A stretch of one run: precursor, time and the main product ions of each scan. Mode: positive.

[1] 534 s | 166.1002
109.101 17 | 120.078 17 | 125.080 16 | 125.156 5 | 148.075 20 |
166.101 100

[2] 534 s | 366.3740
88.073 8 | 95.080 7 | 97.099 7 | 125.127 8 | 127.109 7 |
139.150 8 | 149.161 9 | 153.129 8 | 153.162 6 | 156.142 10 |
195.212 7 | 235.235 6 | 242.865 9 | 251.238 6 | 267.042 9 |
268.261 8 | 305.064 10 | 327.046 7 | 349.341 13 | 351.289 8 |
364.352 19 | 366.370 100

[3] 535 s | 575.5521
111.069 12 | 111.113 12 | 120.999 13 | 236.171 13 | 244.137 17 |
251.048 21 | 256.197 14 | 259.010 16 | 307.113 14 | 311.311 15 |
320.052 13 | 436.421 22 | 449.728 16 | 461.245 13 | 500.448 25 |
501.451 21 | 502.466 47 | 515.368 18 | 531.432 22 | 573.476 12 |
573.536 80 | 575.549 100

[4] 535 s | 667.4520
125.077 34 | 167.144 31 | 177.113 42 | 179.019 32 | 223.165 32 |
245.042 39 | 252.030 37 | 284.264 35 | 386.325 33 | 387.131 43 |
425.202 36 | 426.190 40 | 484.491 30 | 511.263 51 | 537.305 63 |
541.408 41 | 593.357 37 | 594.374 100 | 605.541 33 | 627.026 30 |
665.453 31 | 665.592 30

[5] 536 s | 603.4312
104.999 14 | 112.072 10 | 177.019 10 | 179.003 19 | 180.984 8 |
194.999 16 | 196.983 8 | 198.991 12 | 207.102 11 | 228.999 19 |
242.219 8 | 283.149 30 | 313.237 27 | 319.218 9 | 329.192 10 |
345.212 13 | 429.250 9 | 464.399 10 | 569.427 9 | 601.483 100 |
601.558 59 | 603.429 85

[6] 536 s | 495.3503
95.082 63 | 99.084 55 | 102.983 56 | 113.976 70 | 120.996 100 |
123.113 60 | 137.115 60 | 167.181 62 | 182.073 64 | 237.129 94 |
268.171 53 | 271.000 48 | 309.155 78 | 341.280 56 | 359.291 50 |
399.396 52 | 424.934 47 | 455.340 52 | 475.437 65 | 477.369 74 |
493.286 82 | 493.442 79

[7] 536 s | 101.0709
91.503 4 | 101.069 100

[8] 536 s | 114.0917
113.068 8 | 114.091 100

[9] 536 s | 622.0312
185.947 4 | 207.033 5 | 224.982 4 | 247.943 4 | 257.243 5 |
272.927 5 | 274.943 4 | 277.205 4 | 290.940 5 | 331.960 4 |
335.221 12 | 338.343 4 | 413.977 4 | 418.980 7 | 455.988 4 |
477.989 5 | 538.011 4 | 540.000 4 | 558.019 5 | 619.245 4 |
619.442 7 | 622.027 100

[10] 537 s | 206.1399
102.053 78 | 118.079 75 | 122.069 89 | 166.063 100 | 194.003 55

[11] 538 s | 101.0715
100.953 12 | 101.071 100

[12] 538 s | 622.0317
125.078 7 | 166.104 6 | 212.914 7 | 227.925 5 | 228.895 6 |
247.934 6 | 255.265 5 | 270.911 6 | 272.928 5 | 290.981 5 |
339.224 5 | 349.233 5 | 351.960 6 | 373.965 6 | 386.192 5 |
405.992 5 | 433.231 6 | 477.985 8 | 502.221 6 | 536.998 5 |
619.411 8 | 622.028 100

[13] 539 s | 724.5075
339.078 9 | 381.124 14 | 437.184 25 | 439.207 10 | 455.200 11 |
493.251 34 | 511.262 30 | 517.327 9 | 549.314 15 | 550.314 9 |
567.326 33 | 568.326 29 | 605.370 18 | 606.392 10 | 623.398 22 |
624.386 9 | 661.450 14 | 662.434 9 | 663.439 10 | 679.453 78 |
680.448 28 | 724.511 100

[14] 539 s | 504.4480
105.000 4 | 199.156 3 | 241.234 5 | 242.210 3 | 273.186 10 |
291.193 8 | 292.183 4 | 345.340 5 | 439.384 3 | 459.387 100 |
460.387 30 | 461.349 4 | 461.387 9 | 478.334 4 | 485.501 5 |
486.482 4 | 491.052 3 | 501.336 4 | 501.401 4

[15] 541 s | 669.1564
140.084 7 | 207.036 8 | 223.060 13 | 225.050 9 | 250.964 8 |
266.998 15 | 268.000 13 | 281.047 19 | 282.052 7 | 285.007 14 |
297.082 24 | 299.063 25 | 300.066 9 | 341.029 7 | 355.069 100 |
356.070 24 | 357.067 7 | 371.100 79 | 372.106 19 | 373.095 21 |
429.089 11 | 667.550 10

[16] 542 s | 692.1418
119.082 2 | 207.036 3 | 223.063 4 | 281.055 5 | 328.000 3 |
356.073 4 | 357.062 3 | 358.061 4 | 371.094 4 | 373.098 9 |
375.069 4 | 383.323 3 | 429.087 3 | 443.251 3 | 626.475 3 |
631.164 3 | 689.192 6 | 689.621 3 | 690.087 3 | 690.179 3 |
690.506 4 | 692.140 100

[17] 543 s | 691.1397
163.153 3 | 224.062 5 | 224.099 3 | 225.057 4 | 281.053 3 |
284.040 3 | 285.012 3 | 297.070 4 | 299.073 3 | 300.064 3 |
343.714 3 | 355.070 6 | 356.075 4 | 357.075 3 | 372.100 9 |
373.097 5 | 432.086 3 | 631.171 3 | 688.565 3 | 689.183 10 |
689.494 3 | 691.137 100

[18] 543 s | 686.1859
207.030 37 | 223.066 48 | 224.066 15 | 225.040 21 | 266.989 18 |
281.048 46 | 283.037 19 | 285.004 22 | 297.079 26 | 299.061 47 |
300.062 16 | 341.019 13 | 355.073 100 | 356.073 43 | 357.073 27 |
359.027 17 | 371.099 82 | 372.102 21 | 373.075 13 | 373.104 20 |
429.091 19 | 686.177 48

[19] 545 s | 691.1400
167.094 8 | 170.090 9 | 223.070 14 | 250.198 9 | 301.053 9 |
302.066 11 | 356.063 17 | 357.069 18 | 372.034 9 | 372.129 8 |
373.093 9 | 375.103 9 | 483.403 10 | 495.357 9 | 557.452 8 |
559.496 10 | 606.530 11 | 655.558 9 | 681.799 9 | 688.178 11 |
689.502 26 | 691.132 100

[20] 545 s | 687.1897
207.024 27 | 208.037 27 | 219.134 27 | 223.063 41 | 250.971 24 |
251.152 28 | 281.061 24 | 297.083 51 | 299.054 33 | 299.086 23 |
300.059 33 | 312.980 25 | 313.194 23 | 355.071 100 | 355.101 27 |
356.067 29 | 357.091 22 | 371.098 89 | 373.084 43 | 541.496 24 |
630.626 23 | 665.379 23

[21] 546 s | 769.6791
101.071 5 | 164.981 11 | 165.023 6 | 165.986 6 | 179.000 25 |
180.001 13 | 180.986 11 | 194.995 21 | 196.005 4 | 196.974 5 |
197.013 6 | 210.988 6 | 213.005 8 | 229.001 10 | 231.011 4 |
283.085 5 | 431.283 5 | 435.274 4 | 476.294 4 | 510.378 4 |
767.712 7 | 769.673 100

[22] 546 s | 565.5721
85.099 24 | 125.083 22 | 126.136 19 | 250.256 22 | 254.245 27 |
264.277 19 | 269.255 18 | 281.299 29 | 282.276 49 | 283.287 18 |
310.307 69 | 311.310 32 | 312.323 24 | 327.332 43 | 338.345 17 |
404.334 17 | 445.326 16 | 512.327 18 | 548.539 29 | 562.447 15 |
563.389 31 | 565.568 100

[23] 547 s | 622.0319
168.004 6 | 175.134 9 | 207.208 6 | 225.932 6 | 235.127 6 |
249.936 6 | 254.940 5 | 264.278 7 | 284.263 5 | 288.927 5 |
351.963 5 | 373.341 8 | 380.410 6 | 393.971 6 | 415.970 6 |
439.352 6 | 455.977 9 | 475.995 8 | 585.603 6 | 602.604 7 |
606.545 6 | 622.031 100

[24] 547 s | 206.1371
76.076 18 | 85.062 18 | 102.057 11 | 137.075 15 | 149.028 17 |
149.109 10 | 163.101 25 | 165.074 9 | 165.113 41 | 206.136 100

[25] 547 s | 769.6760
162.970 4 | 164.985 8 | 179.003 9 | 180.978 5 | 181.001 7 |
182.989 4 | 195.000 18 | 195.997 5 | 198.992 6 | 199.013 4 |
212.000 4 | 214.987 4 | 224.039 4 | 229.004 13 | 264.094 5 |
281.102 10 | 299.101 5 | 327.226 5 | 435.275 6 | 625.349 4 |
766.703 4 | 769.679 100

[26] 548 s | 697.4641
166.101 20 | 168.097 17 | 189.163 18 | 193.155 100 | 238.963 21 |
315.130 18 | 334.188 16 | 409.177 20 | 465.251 21 | 475.280 16 |
476.290 16 | 539.340 16 | 567.325 16 | 568.298 18 | 595.394 30 |
610.620 16 | 623.376 39 | 651.442 18 | 679.456 35 | 680.458 33 |
695.519 17 | 697.459 74

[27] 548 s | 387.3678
107.086 20 | 149.140 12 | 161.128 20 | 163.141 14 | 175.137 17 |
182.118 14 | 205.194 20 | 246.225 7 | 247.247 19 | 269.269 13 |
295.092 18 | 305.307 19 | 323.299 13 | 345.342 16 | 369.344 23 |
371.368 22 | 385.344 26 | 385.384 19 | 387.369 100

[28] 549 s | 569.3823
105.000 10 | 108.986 8 | 172.109 8 | 239.175 9 | 241.221 9 |
255.159 10 | 256.126 11 | 278.023 7 | 282.283 8 | 310.318 10 |
313.182 10 | 314.181 12 | 315.188 8 | 326.192 8 | 327.191 24 |
329.177 10 | 400.184 9 | 550.564 8 | 566.567 39 | 567.403 73 |
567.581 11 | 569.381 100

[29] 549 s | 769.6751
164.986 15 | 178.999 27 | 180.984 12 | 182.999 4 | 194.996 10 |
196.996 8 | 211.000 6 | 213.009 5 | 214.983 6 | 228.998 9 |
230.980 5 | 254.032 4 | 281.098 4 | 307.130 5 | 328.075 4 |
433.262 3 | 435.267 8 | 445.294 3 | 605.514 5 | 725.504 3 |
767.706 4 | 769.671 100

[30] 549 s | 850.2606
223.065 12 | 225.040 12 | 267.001 27 | 281.049 41 | 282.049 17 |
286.005 10 | 297.083 20 | 299.059 29 | 341.018 31 | 342.016 11 |
355.069 100 | 356.068 24 | 357.065 13 | 359.026 23 | 371.099 96 |
372.104 34 | 373.078 14 | 429.085 25 | 445.120 37 | 446.119 20 |
447.119 10 | 815.220 11

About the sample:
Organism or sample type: Homo sapiens
MS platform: maXis
This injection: dentition stage: Primary; extract: methanol-water (4:1); clinical group: healthy, caries free; method: C18 reverse phase, ESI positive, maXis; material: saliva
Title: Children Saliva
Keywords: Saliva Childhood Caries Health
